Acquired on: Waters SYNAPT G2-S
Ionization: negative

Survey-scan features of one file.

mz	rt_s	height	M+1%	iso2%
180.913	38	6.8e3	-	-
173.009	46	9.4e4	-	-
216.910	46	4.8e4	-	-
254.982	46	3.2e4	-	-
175.025	46	7.5e3	-	-
232.883	46	6.3e3	-	-
119.035	46	5.0e3	-	-
218.906	46	3.5e3	-	-
191.020	51	6.0e5	5	1
111.009	51	3.1e5	5	-
124.992	51	1.2e5	-	-
129.019	51	4.6e4	5	-
261.026	51	2.5e4	-	-
147.030	51	5.3e3	-	-
126.987	51	5.3e3	-	-
268.997	51	4.7e3	-	-
232.029	51	4.2e3	-	-
130.999	51	3.8e3	-	-
167.021	55	2.2e5	5	-
286.971	55	1.9e4	-	-
230.049	55	1.2e4	-	-
194.928	55	7.2e3	-	-
243.062	55	3.2e3	-	-
192.981	59	4.2e4	-	-
405.028	59	2.1e4	-	-
310.969	59	1.6e4	-	-
188.002	59	7.5e3	-	-
381.029	59	6.2e3	-	-
435.957	59	6.0e3	-	-
332.951	63	7.4e3	-	-
151.026	63	5.0e3	-	-
205.035	63	4.7e3	-	-
128.035	66	9.3e3	-	-
133.051	66	6.4e3	-	-
248.970	66	4.0e3	-	-
249.007	66	3.7e3	-	-
387.018	66	3.2e3	-	-
221.067	71	2.5e5	7	1
222.992	71	7.3e4	6	-
381.049	71	2.5e4	-	-
165.042	71	2.2e4	8	-
189.040	71	1.8e4	-	-
341.017	71	1.4e4	-	-
302.052	71	9.0e3	-	-
285.062	71	8.9e3	-	-
240.051	71	8.1e3	-	-
359.098	71	7.4e3	-	-
203.056	71	7.2e3	-	-
342.044	71	6.0e3	-	-
159.066	71	3.7e3	-	-
260.023	75	2.8e5	9	3
282.005	75	4.8e4	10	-
225.063	75	2.9e4	-	-
263.023	75	2.8e4	12	-
147.030	75	1.2e4	-	-
289.055	75	8.2e3	-	-
379.973	75	7.0e3	-	-
199.007	75	6.3e3	-	-
214.018	75	5.6e3	-	-
279.072	75	5.5e3	-	-
180.066	75	5.2e3	-	-
301.055	75	4.9e3	-	-
264.055	75	4.0e3	-	-
265.093	75	4.0e3	-	-
258.992	75	3.4e3	-	-
192.981	80	7.4e4	6	4
315.072	80	3.2e4	16	-
202.072	80	3.7e3	-	-
216.033	83	2.4e4	-	-
188.986	83	9.4e3	-	-
232.029	83	7.8e3	12	-
328.045	83	7.5e3	25	-
258.044	83	6.0e3	18	-
188.002	88	4.9e4	6	-
324.072	88	3.2e4	15	-
108.045	88	3.6e3	-	-
202.018	88	3.6e3	-	-
182.045	91	2.6e4	9	-
138.056	91	1.5e4	-	-
180.053	91	1.1e4	10	-
209.057	91	7.0e3	-	-
144.067	91	6.6e3	-	-
319.067	95	9.5e4	12	-
383.119	95	4.4e4	14	4
204.981	95	3.9e4	6	4
230.049	95	3.2e4	12	-
341.050	95	5.5e3	-	-
244.065	95	3.7e3	-	-
181.037	100	6.9e5	-	-
385.062	100	4.8e4	-	-
138.031	100	3.1e4	-	-
300.986	100	5.7e3	-	-
234.992	100	3.9e3	-	-
315.072	103	1.8e4	16	8
197.045	103	1.1e4	-	-
338.088	103	1.0e4	-	-
265.092	103	7.2e3	-	-
460.982	103	7.1e3	-	-
246.043	103	5.4e3	-	-
165.042	108	5.9e5	-	-
197.068	108	7.6e4	-	-
215.104	108	7.4e4	-	-
191.056	108	4.9e4	-	-
147.066	108	2.8e4	-	-
301.056	108	1.9e4	-	-
373.114	108	1.5e4	-	-
108.020	108	1.4e4	-	-
162.023	108	7.5e3	-	-
377.108	108	6.0e3	-	-
264.054	108	5.4e3	-	-
277.083	108	4.3e3	-	-
353.108	108	3.8e3	-	-
141.019	108	3.4e3	-	-
202.018	108	3.3e3	-	-
161.045	112	1.6e5	-	-
381.013	112	3.5e4	-	-
101.024	112	2.2e4	-	-
355.089	112	2.1e4	-	-
220.976	112	1.3e4	-	-
436.145	112	1.3e4	-	-
394.135	112	1.3e4	-	-
272.023	112	7.0e3	-	-
429.103	112	6.4e3	-	-
445.098	112	5.4e3	-	-
366.082	112	5.1e3	-	-
419.155	112	3.2e3	-	-
195.052	117	8.2e5	-	-
218.997	117	8.0e5	6	3
227.997	117	4.0e5	7	3
278.070	117	1.9e5	-	-
303.071	117	9.2e4	-	-
232.976	117	8.6e4	-	-
137.024	117	5.5e4	-	-
148.040	117	3.8e4	-	-
124.016	117	3.5e4	-	-
139.040	117	3.4e4	-	-
249.007	117	3.1e4	-	-
183.030	117	2.5e4	-	-
153.019	117	2.3e4	-	-
277.002	117	1.5e4	-	-
162.056	117	8.0e3	-	-
246.007	117	6.9e3	-	-
291.018	117	4.7e3	-	-
124.040	117	4.5e3	-	-
260.024	117	4.4e3	-	-
329.087	117	4.0e3	-	-
378.149	117	3.8e3	-	-
246.991	120	4.5e5	-	-
233.012	120	1.8e5	-	-
401.108	120	6.4e4	-	-
343.066	120	5.4e4	-	-
167.035	120	3.4e4	-	-
379.161	120	2.7e4	19	-
340.069	120	2.1e4	-	-
227.103	120	2.0e4	-	-
286.039	120	1.9e4	-	-
193.035	120	1.8e4	-	-
357.081	120	1.4e4	29	-
370.079	120	1.3e4	-	-
160.040	120	1.2e4	-	-
343.103	120	7.9e3	-	-
385.113	120	6.2e3	40	-
245.114	120	6.0e3	-	-
277.039	120	5.9e3	-	-
415.087	120	5.6e3	-	-
387.129	120	4.1e3	-	-
559.075	120	3.4e3	-	-
204.981	124	2.2e6	-	-
194.046	124	4.9e5	-	-
125.024	124	2.5e5	-	-
150.056	124	1.8e5	-	-
250.072	124	1.0e5	-	-
375.129	124	5.5e4	16	-
361.150	124	5.4e4	17	-
247.028	124	3.1e4	-	-
413.108	124	1.4e4	-	-
399.092	124	9.4e3	-	-
333.029	124	8.9e3	-	-
284.125	124	8.6e3	-	-
415.123	124	5.4e3	-	-
188.987	129	1.3e6	-	-
371.098	129	5.3e5	14	-
300.018	129	5.2e5	-	-
109.030	129	1.8e5	-	-
317.033	129	1.0e5	-	-
369.028	129	8.8e4	-	-
305.033	129	8.6e4	-	-
121.029	129	4.4e4	-	-
230.013	129	3.9e4	-	-
175.025	129	3.3e4	7	-
113.024	129	2.5e4	4	-
303.018	129	2.3e4	-	-
211.061	129	2.2e4	-	-
191.035	129	1.9e4	-	-
543.134	129	1.8e4	-	-
223.061	129	1.2e4	-	-
347.098	129	8.6e3	-	-
304.086	129	8.4e3	-	-
149.061	129	8.1e3	-	-
353.088	129	5.8e3	-	-
